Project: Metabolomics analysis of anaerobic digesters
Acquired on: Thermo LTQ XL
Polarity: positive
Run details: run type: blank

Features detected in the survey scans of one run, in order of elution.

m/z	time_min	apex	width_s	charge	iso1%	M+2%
284.085	17.43	6.6e3	4	-	-	-
193.142	17.43	5.9e3	14	-	-	-
254.157	17.43	5.9e3	5	-	-	-
77.071	17.44	8.4e3	14	-	-	-
289.113	17.46	8.4e3	35	-	-	-
268.097	17.47	2.5e4	17	-	-	-
286.107	17.47	2.0e4	24	-	-	-
60.057	17.47	8.2e3	34	-	-	-
165.109	17.49	5.4e4	16	-	-	-
458.347	17.49	1.5e4	5	-	-	-
655.381	17.49	6.6e3	12	-	-	-
459.309	17.49	5.4e3	13	-	-	-
286.108	17.50	2.0e4	4	-	-	-
180.987	17.50	1.2e4	70	-	-	-
146.093	17.50	1.0e4	26	-	-	-
499.374	17.50	9.6e3	11	-	-	-
593.202	17.50	9.6e3	27	-	-	-
362.025	17.50	9.2e3	21	-	-	-
365.157	17.50	6.8e3	15	-	-	-
243.287	17.50	6.8e3	34	-	-	-
60.044	17.52	2.5e5	12	-	-	-
325.073	17.52	3.2e4	32	-	-	-
164.115	17.53	1.2e4	14	-	-	-
415.281	17.53	7.3e3	7	-	-	-
105.042	17.55	1.9e4	30	-	-	-
150.094	17.55	5.4e3	8	-	-	-
233.078	17.55	4.5e3	8	-	-	-
326.065	17.56	2.2e4	19	-	-	-
214.083	17.56	5.9e3	23	-	-	-
123.091	17.58	3.3e5	13	-	-	-
274.274	17.58	1.1e4	10	-	-	-
177.142	17.58	7.4e3	20	-	-	-
88.075	17.59	6.5e4	75	-	-	-
384.082	17.59	7.9e3	13	-	-	-
67.029	17.61	6.9e3	8	-	-	-
156.041	17.61	5.2e3	7	-	-	-
114.091	17.62	1.4e4	9	-	-	-
65.019	17.62	1.2e4	23	-	-	-
268.097	17.64	1.8e4	6	-	-	-
222.152	17.65	7.6e3	5	-	-	-
345.170	17.65	6.9e3	30	-	-	-
406.073	17.67	5.4e3	11	-	-	-
240.999	17.70	1.1e4	20	-	-	-
155.154	17.70	8.9e3	9	-	-	-
297.991	17.70	8.7e3	19	-	-	-
199.180	17.70	6.4e3	17	-	-	-
60.349	17.70	5.8e3	60	-	-	-
82.052	17.70	5.7e3	20	-	-	-
124.086	17.70	5.4e3	8	-	-	-
123.091	17.71	3.2e5	7	-	-	-
117.113	17.71	2.3e4	25	-	-	-
193.145	17.71	5.0e3	5	-	-	-
165.109	17.73	4.9e4	7	1	12	-
164.106	17.73	2.5e4	21	-	-	-
56.049	17.73	8.2e3	20	-	-	-
74.096	17.74	9.2e4	359	-	-	-
151.096	17.74	6.8e3	18	-	-	-
60.044	17.76	2.7e5	11	-	-	-
164.116	17.76	7.6e3	6	-	-	-
311.096	17.76	5.9e3	6	-	-	-
79.969	17.76	4.9e3	12	-	-	-
399.999	17.77	1.2e4	43	-	-	-
207.159	17.77	7.6e3	17	-	-	-
277.105	17.77	7.2e3	26	-	-	-
254.157	17.77	7.0e3	18	-	-	-
655.381	17.77	6.2e3	11	-	-	-
289.110	17.77	5.7e3	7	-	-	-
286.120	17.79	2.1e4	27	-	-	-
269.101	17.79	6.3e3	10	-	-	-
309.099	17.80	1.5e4	32	-	-	-
139.914	17.80	6.1e3	18	-	-	-
123.091	17.82	3.0e5	8	-	-	-
236.915	17.82	8.5e3	7	-	-	-
213.934	17.82	7.3e3	10	-	-	-
95.024	17.82	7.0e3	13	-	-	-
158.985	17.82	5.4e3	18	-	-	-
204.016	17.82	5.4e3	9	-	-	-
364.091	17.83	9.0e3	86	-	-	-
612.358	17.83	6.5e3	15	-	-	-
79.029	17.83	5.0e3	14	-	-	-
104.107	17.85	2.5e4	29	-	-	-
182.031	17.85	8.7e3	24	-	-	-
568.331	17.85	8.6e3	10	-	-	-
547.403	17.85	7.8e3	10	-	-	-
309.095	17.85	7.3e3	11	-	-	-
222.152	17.85	7.1e3	15	-	-	-
77.071	17.85	7.1e3	22	-	-	-
449.217	17.85	6.4e3	12	-	-	-
220.941	17.85	6.4e3	14	-	-	-
300.946	17.85	5.8e3	6	-	-	-
551.352	17.85	4.7e3	8	-	-	-
156.042	17.86	7.9e3	23	-	-	-
114.893	17.88	1.1e4	9	-	-	-
120.966	17.89	3.4e5	10	-	-	-
263.178	17.89	6.4e3	24	-	-	-
284.084	17.89	5.9e3	6	-	-	-
287.117	17.91	1.2e5	181	1	6	7
165.109	17.91	6.4e4	11	-	-	-
96.922	17.91	2.2e4	14	-	-	-
117.113	17.91	2.2e4	17	-	-	-
204.141	17.91	2.1e4	58	-	-	-
286.106	17.91	2.0e4	31	-	-	-
60.057	17.91	7.4e3	14	-	-	-
360.958	17.91	6.6e3	16	-	-	-
193.142	17.91	6.1e3	14	-	-	-
155.087	17.91	5.4e3	10	-	-	-
179.035	17.92	7.5e3	7	-	-	-
164.116	17.94	7.4e3	20	-	-	-
114.091	17.97	1.1e4	44	-	-	-
311.096	17.97	5.6e3	6	-	-	-
325.072	17.98	2.7e4	4	-	-	-
146.094	17.98	8.3e3	24	-	-	-
177.142	17.98	7.6e3	28	-	-	-
281.189	17.98	4.4e3	8	-	-	-
200.023	18.00	2.9e5	157	-	-	-
178.125	18.00	2.5e4	30	-	-	-
164.107	18.01	2.3e4	17	-	-	-
568.331	18.01	8.6e3	19	-	-	-
338.968	18.01	5.2e3	8	-	-	-
164.107	18.03	4.1e4	10	-	-	-
289.113	18.03	1.0e4	66	-	-	-
214.084	18.03	7.5e3	42	-	-	-
60.044	18.04	2.8e5	13	-	-	-
286.108	18.04	2.0e4	15	-	-	-
503.334	18.04	7.4e3	16	-	-	-
324.076	18.04	6.3e3	14	-	-	-
326.067	18.06	2.5e4	53	-	-	-
449.217	18.06	6.1e3	9	-	-	-
233.078	18.06	4.8e3	9	-	-	-
123.091	18.07	3.2e5	6	-	-	-
120.966	18.07	2.9e5	8	-	-	-
98.919	18.07	9.7e3	34	-	-	-
593.201	18.07	6.7e3	21	-	-	-
320.094	18.09	1.1e4	25	-	-	-
199.180	18.09	7.2e3	41	-	-	-
547.359	18.09	5.6e3	9	-	-	-
95.060	18.09	4.9e3	7	-	-	-
83.060	18.12	1.1e4	14	-	-	-
325.073	18.13	3.6e4	11	-	-	-
105.042	18.13	1.5e4	28	-	-	-
489.318	18.13	5.7e3	11	-	-	-
459.308	18.15	6.8e3	7	-	-	-
158.985	18.15	4.8e3	7	-	-	-
165.109	18.17	5.4e4	13	-	-	-
207.159	18.17	8.4e3	17	-	-	-
376.933	18.17	8.1e3	23	-	-	-
286.128	18.17	6.4e3	10	-	-	-
378.322	18.17	6.1e3	12	-	-	-
182.031	18.18	8.4e3	21	-	-	-
303.068	18.20	1.8e4	28	-	-	-
274.274	18.20	1.2e4	7	-	-	-
98.975	18.20	7.5e3	13	-	-	-
95.024	18.20	6.8e3	5	-	-	-
60.044	18.21	2.8e5	8	-	-	-
455.349	18.21	9.5e3	7	-	-	-
217.105	18.21	6.9e3	7	-	-	-
193.142	18.21	6.8e3	7	-	-	-
436.254	18.21	6.5e3	8	-	-	-
338.968	18.21	5.4e3	13	-	-	-
166.113	18.21	5.0e3	11	-	-	-
345.169	18.23	9.7e3	9	-	-	-
56.049	18.23	7.6e3	17	-	-	-
95.060	18.23	5.2e3	5	-	-	-
365.157	18.24	5.5e3	5	-	-	-
60.349	18.24	5.0e3	19	-	-	-
120.966	18.26	3.0e5	4	-	-	-
123.091	18.29	3.2e5	15	1	3	-
140.001	18.29	9.6e4	146	-	-	-
325.073	18.29	3.8e4	10	-	-	-
104.107	18.29	1.9e4	32	-	-	-
151.096	18.29	6.2e3	17	-	-	-
60.044	18.30	3.0e5	6	-	-	-
118.086	18.30	9.7e4	50	-	-	-
165.109	18.30	6.4e4	10	-	-	-
98.918	18.30	6.7e3	13	-	-	-
164.107	18.32	2.5e4	15	-	-	-
96.922	18.32	2.2e4	9	-	-	-
164.049	18.32	6.1e3	27	-	-	-
196.961	18.32	5.1e3	7	-	-	-
263.178	18.32	4.8e3	5	-	-	-
164.107	18.33	3.7e4	4	-	-	-
286.121	18.33	2.1e4	16	-	-	-
286.107	18.33	1.9e4	13	-	-	-
77.071	18.33	8.5e3	5	-	-	-
156.042	18.33	8.5e3	7	-	-	-
204.016	18.33	5.1e3	9	-	-	-
79.990	18.35	1.8e4	9	-	-	-
79.991	18.35	1.6e4	5	-	-	-
310.092	18.35	1.4e4	17	-	-	-
114.893	18.35	1.4e4	19	-	-	-
146.094	18.35	9.8e3	7	-	-	-
60.057	18.35	8.3e3	31	-	-	-
79.029	18.35	7.3e3	19	-	-	-
415.281	18.35	6.2e3	25	-	-	-
220.941	18.36	4.4e3	11	-	-	-
326.067	18.38	2.4e4	29	-	-	-
309.098	18.38	1.0e4	18	-	-	-
345.170	18.38	8.5e3	15	-	-	-
179.035	18.38	7.0e3	16	-	-	-
100.112	18.38	6.2e3	5	-	-	-
166.114	18.38	5.6e3	11	-	-	-
251.185	18.38	4.4e3	10	-	-	-
287.117	18.39	1.4e5	17	-	-	-
325.073	18.41	4.2e4	17	-	-	-
268.097	18.41	2.2e4	17	-	-	-
436.254	18.41	8.2e3	49	-	-	-
193.144	18.41	6.8e3	8	-	-	-
281.189	18.42	6.2e3	13	-	-	-
164.171	18.42	5.3e3	20	-	-	-
459.307	18.44	7.8e3	15	-	-	-
547.360	18.44	7.5e3	9	-	-	-
155.154	18.44	7.4e3	5	-	-	-
297.991	18.44	7.1e3	6	-	-	-
77.071	18.44	6.7e3	8	-	-	-
610.176	18.44	4.9e3	8	-	-	-
139.914	18.45	1.1e4	9	-	-	-
95.024	18.45	7.3e3	4	-	-	-
111.092	18.45	5.5e3	7	-	-	-
105.042	18.47	1.1e4	18	-	-	-
378.321	18.48	7.5e3	9	-	-	-
104.107	18.50	2.2e4	10	-	-	-
114.091	18.50	1.3e4	17	-	-	-
288.117	18.51	1.4e4	54	-	-	-
321.131	18.51	8.9e3	26	-	-	-
95.060	18.51	6.5e3	21	-	-	-
98.975	18.53	7.6e3	6	-	-	-
192.141	18.54	6.3e4	103	-	-	-
362.025	18.54	1.4e4	7	-	-	-
237.979	18.54	7.7e3	38	-	-	-
137.943	18.54	7.0e3	40	-	-	-
239.106	18.54	6.7e3	16	-	-	-
146.094	18.56	7.8e3	5	-	-	-
196.961	18.56	6.2e3	8	-	-	-
263.178	18.56	6.1e3	12	-	-	-
56.049	18.57	7.9e3	44	-	-	-
346.163	18.57	7.6e3	14	-	-	-
240.999	18.57	7.3e3	18	-	-	-
107.055	18.57	6.5e3	9	-	-	-
82.052	18.57	5.2e3	12	-	-	-
123.091	18.59	3.3e5	30	-	-	-
165.109	18.59	6.8e4	14	-	-	-
96.922	18.60	1.3e4	11	-	-	-
376.932	18.60	8.3e3	23	-	-	-
593.201	18.63	9.7e3	22	-	-	-
503.334	18.63	8.9e3	23	-	-	-
77.071	18.63	8.5e3	23	-	-	-
449.217	18.63	6.3e3	14	-	-	-
164.171	18.63	6.3e3	9	-	-	-
138.938	18.65	5.3e4	143	-	-	-
104.992	18.65	3.6e4	28	-	-	-
164.107	18.65	2.4e4	14	-	-	-
286.106	18.65	1.5e4	28	-	-	-
114.091	18.65	1.1e4	14	-	-	-
122.964	18.65	8.7e3	20	-	-	-
182.031	18.65	6.4e3	8	-	-	-
79.029	18.65	6.1e3	8	-	-	-
140.001	18.66	9.7e4	12	-	-	-
316.920	18.66	5.3e3	11	-	-	-
60.044	18.68	3.0e5	5	1	2	-
165.109	18.68	5.9e4	4	-	-	-
309.098	18.68	1.2e4	13	-	-	-
66.149	18.68	8.5e3	38	-	-	-
435.250	18.69	2.5e4	73	-	-	-
59.059	18.69	1.5e4	4	-	-	-
105.042	18.69	1.4e4	14	-	-	-
311.095	18.69	5.8e3	10	-	-	-
117.113	18.71	2.1e4	8	-	-	-
60.063	18.71	1.9e4	34	-	-	-
286.098	18.71	9.5e3	18	-	-	-
378.322	18.71	8.3e3	12	-	-	-
213.934	18.71	5.8e3	11	-	-	-
243.287	18.71	5.5e3	7	-	-	-
155.087	18.72	8.4e3	20	-	-	-
411.322	18.72	7.3e3	19	-	-	-
612.357	18.72	6.8e3	5	-	-	-
415.282	18.72	5.7e3	9	-	-	-
136.943	18.72	4.9e3	6	-	-	-
165.109	18.74	6.0e4	10	-	-	-
124.095	18.74	9.4e3	13	-	-	-
459.308	18.74	7.6e3	38	-	-	-
177.142	18.74	6.9e3	30	-	-	-
104.107	18.75	2.0e4	30	-	-	-
345.169	18.75	1.0e4	4	-	-	-
286.128	18.75	7.5e3	21	-	-	-
254.157	18.75	6.7e3	7	-	-	-
164.140	18.75	5.4e3	5	-	-	-
269.099	18.75	5.2e3	15	-	-	-
59.061	18.78	1.3e4	4	-	-	-
98.975	18.78	5.5e3	14	-	-	-
309.098	18.80	1.1e4	26	-	-	-
277.104	18.80	7.1e3	14	-	-	-
155.154	18.80	6.1e3	7	-	-	-
81.044	18.81	1.2e4	13	-	-	-
65.019	18.81	7.3e3	18	-	-	-
267.172	18.81	7.2e3	43	-	-	-
182.031	18.81	7.2e3	9	-	-	-
114.892	18.83	1.7e4	33	-	-	-
146.093	18.83	1.5e4	13	-	-	-
507.328	18.83	1.0e4	10	-	-	-
391.284	18.83	8.9e3	72	-	-	-
198.950	18.83	7.1e3	21	-	-	-
60.349	18.83	5.6e3	17	-	-	-
60.057	18.85	9.3e3	24	-	-	-
146.094	18.85	8.4e3	5	-	-	-
263.178	18.85	7.6e3	7	-	-	-
156.042	18.85	7.2e3	13	-	-	-
365.157	18.85	6.8e3	13	-	-	-
547.360	18.85	6.5e3	18	-	-	-
325.073	18.86	4.5e4	19	-	-	-
144.982	18.86	7.7e3	9	-	-	-
131.162	18.86	4.7e3	8	-	-	-
281.189	18.88	6.4e3	11	-	-	-
256.964	18.89	7.3e3	9	-	-	-
60.044	18.91	3.2e5	13	-	-	-
324.076	18.91	9.4e3	15	-	-	-
164.117	18.91	9.0e3	13	-	-	-
286.130	18.91	7.0e3	6	-	-	-
181.028	18.92	1.4e5	360	-	-	-
165.109	18.92	6.4e4	5	1	12	-
95.024	18.92	8.0e3	5	-	-	-
150.094	18.92	6.4e3	14	-	-	-
378.321	18.94	6.6e3	11	-	-	-
207.159	18.95	8.0e3	26	-	-	-
346.163	18.95	7.5e3	4	-	-	-
95.060	18.95	6.1e3	8	-	-	-
178.125	18.97	2.8e4	25	-	-	-
165.116	18.97	5.2e3	8	-	-	-
193.142	18.97	5.0e3	19	-	-	-
254.157	18.97	4.7e3	5	-	-	-
326.067	18.98	4.1e4	43	-	-	-
117.113	18.98	2.3e4	14	-	-	-
234.917	18.98	2.2e4	42	-	-	-
199.180	18.98	7.6e3	25	-	-	-
463.303	18.98	6.4e3	13	-	-	-
325.072	19.00	4.4e4	4	-	-	-
524.305	19.00	1.1e4	17	-	-	-
240.999	19.00	6.8e3	5	-	-	-
79.029	19.00	6.6e3	20	-	-	-
242.087	19.00	6.2e3	7	-	-	-
120.966	19.01	1.9e5	21	-	-	-
124.095	19.01	1.0e4	17	-	-	-
593.202	19.01	8.5e3	5	-	-	-
267.172	19.01	5.6e3	6	-	-	-
114.893	19.03	8.4e3	12	-	-	-
286.129	19.03	7.6e3	6	-	-	-
286.107	19.04	1.7e4	13	-	-	-
243.287	19.04	6.3e3	16	-	-	-
186.828	19.04	4.6e3	5	-	-	-
165.109	19.06	6.0e4	7	-	-	-
325.073	19.06	4.3e4	10	-	-	-
415.282	19.07	6.2e3	15	-	-	-
346.051	19.09	8.7e3	33	-	-	-
214.084	19.09	7.7e3	31	-	-	-
310.092	19.09	7.0e3	13	-	-	-
206.046	19.09	6.6e3	23	-	-	-
568.332	19.10	9.5e3	12	-	-	-
274.273	19.10	7.4e3	5	-	-	-
392.906	19.10	5.5e3	5	-	-	-
311.095	19.12	6.9e3	14	-	-	-
60.044	19.13	3.2e5	5	-	-	-
213.934	19.13	8.5e3	27	-	-	-
233.078	19.13	8.2e3	12	-	-	-
95.024	19.13	5.6e3	11	-	-	-
338.967	19.13	5.3e3	4	-	-	-
141.005	19.13	5.3e3	7	-	-	-
123.091	19.15	3.1e5	9	-	-	-
239.106	19.15	1.6e4	40	-	-	-
164.118	19.15	6.6e3	5	-	-	-
80.010	19.15	5.9e3	23	-	-	-
326.067	19.16	3.5e4	24	-	-	-
286.122	19.16	1.9e4	13	-	-	-
164.107	19.18	2.6e4	14	-	-	-
286.106	19.18	1.9e4	17	-	-	-
345.170	19.18	1.2e4	13	-	-	-
378.321	19.18	9.2e3	9	-	-	-
466.623	19.19	8.8e3	10	-	-	-
59.073	19.19	7.1e3	82	-	-	-
177.142	19.19	6.0e3	5	-	-	-
285.974	19.19	5.7e3	11	-	-	-
124.086	19.19	5.4e3	11	-	-	-
122.964	19.21	1.1e4	18	-	-	-
237.979	19.21	7.0e3	34	-	-	-
144.982	19.21	5.0e3	6	-	-	-
131.162	19.21	4.9e3	7	-	-	-
286.254	19.21	4.7e3	16	-	-	-
112.895	19.22	6.2e4	72	-	-	-
321.131	19.22	6.5e3	11	-	-	-
193.144	19.22	5.1e3	5	-	-	-
79.029	19.24	7.4e3	9	-	-	-
612.358	19.24	6.4e3	10	-	-	-
64.015	19.25	3.0e5	5	-	-	-
164.107	19.27	3.0e4	8	-	-	-
324.063	19.27	8.6e3	8	-	-	-
436.254	19.27	7.4e3	10	-	-	-
79.992	19.27	7.0e3	10	-	-	-
240.999	19.27	6.9e3	11	-	-	-
286.107	19.28	2.3e4	14	-	-	-
267.172	19.28	6.0e3	10	-	-	-
98.975	19.28	5.9e3	13	-	-	-
325.073	19.30	4.8e4	10	-	-	-
